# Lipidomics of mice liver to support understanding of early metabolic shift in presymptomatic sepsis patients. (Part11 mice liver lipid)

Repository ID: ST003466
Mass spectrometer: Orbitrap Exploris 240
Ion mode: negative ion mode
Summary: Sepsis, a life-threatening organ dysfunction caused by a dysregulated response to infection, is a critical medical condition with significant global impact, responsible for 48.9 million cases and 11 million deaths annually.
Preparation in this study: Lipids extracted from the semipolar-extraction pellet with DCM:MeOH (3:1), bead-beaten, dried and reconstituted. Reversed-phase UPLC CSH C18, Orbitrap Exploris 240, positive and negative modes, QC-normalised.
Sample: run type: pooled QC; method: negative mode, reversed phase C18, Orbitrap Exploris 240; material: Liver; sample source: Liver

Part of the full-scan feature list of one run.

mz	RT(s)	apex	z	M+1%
805.104	792	4.1e6	1	41
803.105	793	4.7e6	-	-
1085.218	793	2.5e6	1	94
1011.200	795	8.5e6	1	97
1085.128	796	2.6e6	-	-
1088.128	796	1.6e6	1	58
794.570	797	2.3e6	1	51
1161.218	797	2.0e6	1	108
1003.170	798	4.2e6	1	60
1001.171	798	3.0e6	-	-
1153.187	803	2.1e6	-	-
1025.162	804	4.4e7	1	98
1141.147	804	3.3e6	1	76
1063.137	804	2.3e6	1	80
1061.138	804	2.1e6	1	98
935.111	804	1.9e6	1	86
1088.148	804	1.6e6	1	91
1139.154	804	2.7e6	1	89
951.234	806	8.9e6	1	84
1011.200	807	1.4e7	1	89
1003.170	809	7.8e6	1	68
1001.171	809	6.9e6	1	95
1081.178	809	6.6e6	1	79
1079.188	809	5.7e6	1	91
1029.185	809	2.6e6	1	97
970.191	809	7.3e6	-	-
1033.184	809	1.6e6	1	70
951.234	812	5.1e7	1	85
943.204	812	6.6e6	1	68
942.206	812	6.0e6	-	-
941.205	812	6.0e6	-	-
1019.221	812	5.4e6	1	94
815.178	812	4.8e6	1	75
905.228	812	3.7e6	-	-
906.229	812	3.6e6	1	80
743.138	812	2.7e6	1	68
593.122	812	2.1e6	1	57
1109.250	813	2.7e6	1	97
965.195	814	7.3e7	1	90
875.145	814	2.6e7	1	85
893.155	814	4.3e6	1	88
803.105	815	7.0e6	1	71
1011.200	815	2.2e7	1	94
925.662	815	2.6e6	1	84
857.675	816	1.6e7	1	60
1243.261	816	8.4e6	1	88
1241.276	816	5.3e6	1	98
1200.287	816	3.0e6	1	78
1247.253	816	2.8e6	1	64
1173.290	817	2.2e8	1	112
223.028	817	8.5e7	-	-
239.060	817	7.7e7	-	-
313.078	817	4.2e7	1	22
1165.261	817	1.7e7	1	83
1164.263	817	1.4e7	-	-
202.079	817	1.3e7	1	7
1163.264	817	1.1e7	-	-
240.058	817	1.1e7	1	13
224.027	817	9.9e6	1	10
297.047	817	9.8e6	-	-
241.056	817	8.5e6	-	-
225.025	817	8.5e6	-	-
1190.281	817	6.0e6	1	110
387.097	817	5.6e6	1	31
203.087	817	3.2e6	-	-
1199.287	817	2.5e6	-	-
877.213	817	1.8e6	1	51
201.071	817	1.7e6	-	-
298.047	817	1.7e6	-	-
1176.182	817	7.0e6	1	115
1085.127	817	3.9e6	1	102
743.139	818	1.1e7	1	72
815.178	818	1.0e7	1	82
831.659	818	9.0e6	1	54
1175.183	818	6.0e6	-	-
1246.254	818	4.3e6	-	-
1099.195	818	2.1e6	1	82
907.228	818	1.8e6	-	-
1115.212	819	2.4e7	1	102
1025.161	819	1.6e7	1	94
899.646	819	1.7e6	1	63
1097.201	819	1.6e6	1	91
1229.206	820	2.8e6	1	111
1153.188	820	2.6e6	1	77
1151.188	820	1.7e6	1	99
1161.226	821	1.8e6	1	92
1277.101	822	2.0e6	1	115
815.178	826	1.7e7	1	74
593.122	826	1.1e7	1	57
905.228	826	9.5e6	1	87
639.128	826	4.8e6	-	-
941.205	826	4.2e6	1	85
1019.221	826	3.6e6	1	90
640.128	826	3.4e6	1	64
968.226	826	2.2e6	1	74
743.139	826	5.2e6	1	67
1217.135	826	3.6e6	1	117
664.588	829	3.4e6	1	46
638.573	829	1.7e6	1	45
965.195	830	1.1e7	1	96
1057.244	830	4.7e6	-	-
875.145	830	3.4e6	1	86
1235.144	830	3.3e6	1	114
1093.220	830	2.8e6	1	68
1091.222	830	2.0e6	1	98
1169.237	830	1.9e6	1	103
1059.243	830	1.7e6	-	-
854.672	830	1.6e6	1	59
690.604	834	4.7e6	1	52
680.575	834	1.7e6	1	52
664.588	835	2.3e6	1	37
1247.309	835	1.6e8	1	120
223.028	835	4.8e7	-	-
313.078	835	3.6e7	1	22
239.060	835	3.5e7	-	-
743.139	835	2.5e7	1	70
965.195	835	2.1e7	1	82
1239.279	835	1.8e7	1	87
1055.245	835	1.5e7	1	102
1237.280	835	1.3e7	1	102
202.079	835	9.5e6	1	6
297.047	835	8.6e6	-	-
224.027	835	6.5e6	1	10
1264.297	835	6.4e6	1	105
1317.281	835	5.7e6	1	101
225.025	835	4.7e6	-	-
875.145	835	4.1e6	-	-
387.097	835	4.0e6	1	33
240.058	835	3.9e6	-	-
241.056	835	3.9e6	-	-
876.145	835	3.6e6	-	-
1315.295	835	3.4e6	1	96
877.144	835	3.3e6	1	69
298.046	835	2.1e6	-	-
951.233	835	1.6e6	1	87
1025.161	836	1.3e7	1	99
567.088	836	6.4e6	1	59
1098.202	836	2.4e6	1	97
203.087	836	2.2e6	-	-
521.083	836	1.8e6	1	53
1116.212	837	2.7e7	1	101
1115.212	837	2.3e7	-	-
845.675	837	2.0e6	1	63
1097.202	837	1.9e6	-	-
1204.174	838	2.2e6	1	94
1278.102	839	2.3e6	1	109
1277.101	839	1.7e6	-	-
1055.245	841	1.3e7	1	100
1085.128	841	5.0e6	1	102
461.116	841	4.3e6	1	39
1157.168	841	3.6e6	1	111
507.121	841	2.1e6	1	41
1169.237	842	2.3e6	1	106
1091.222	842	2.2e6	1	104
1093.220	843	2.7e6	1	78
789.144	843	1.6e6	1	75
1025.162	847	8.3e6	1	98
1118.210	847	5.5e6	1	59
1153.187	847	1.6e6	1	72
1085.128	849	3.4e6	1	109
1205.261	850	3.6e6	1	109
1355.190	852	1.6e6	1	74
1321.329	852	1.1e8	1	125
223.028	852	4.4e7	-	-
239.060	852	2.4e7	-	-
313.078	852	2.2e7	1	24
1311.299	852	9.6e6	1	125
297.047	852	7.1e6	-	-
224.027	852	5.8e6	1	9
1338.320	852	5.3e6	1	104
202.079	852	4.9e6	1	11
225.025	852	4.6e6	-	-
743.139	852	3.8e6	1	60
387.097	852	3.6e6	1	33
240.058	852	3.1e6	1	9
1389.314	852	3.0e6	1	133
241.056	852	2.7e6	-	-
1025.251	852	1.8e6	1	78
1348.324	852	1.8e6	1	90
859.690	853	4.0e6	1	51
1257.287	858	1.7e6	1	117
692.619	862	2.2e7	1	50
682.591	862	7.0e6	1	57
709.610	862	3.5e6	1	51
760.607	862	2.1e6	1	49
666.604	864	6.1e6	1	47
656.575	864	2.1e6	1	44
1189.247	866	2.1e6	1	76
1307.186	866	1.9e6	1	117
1187.252	866	1.6e6	1	100
1395.348	867	7.4e7	1	131
223.028	867	3.8e7	-	-
239.060	867	1.9e7	-	-
313.078	867	1.1e7	1	20
1387.318	867	1.0e7	1	92
1385.319	867	5.5e6	1	133
224.027	867	4.8e6	1	8
1412.334	867	4.0e6	1	116
1465.322	867	3.9e6	1	114
1218.135	867	3.7e6	1	104
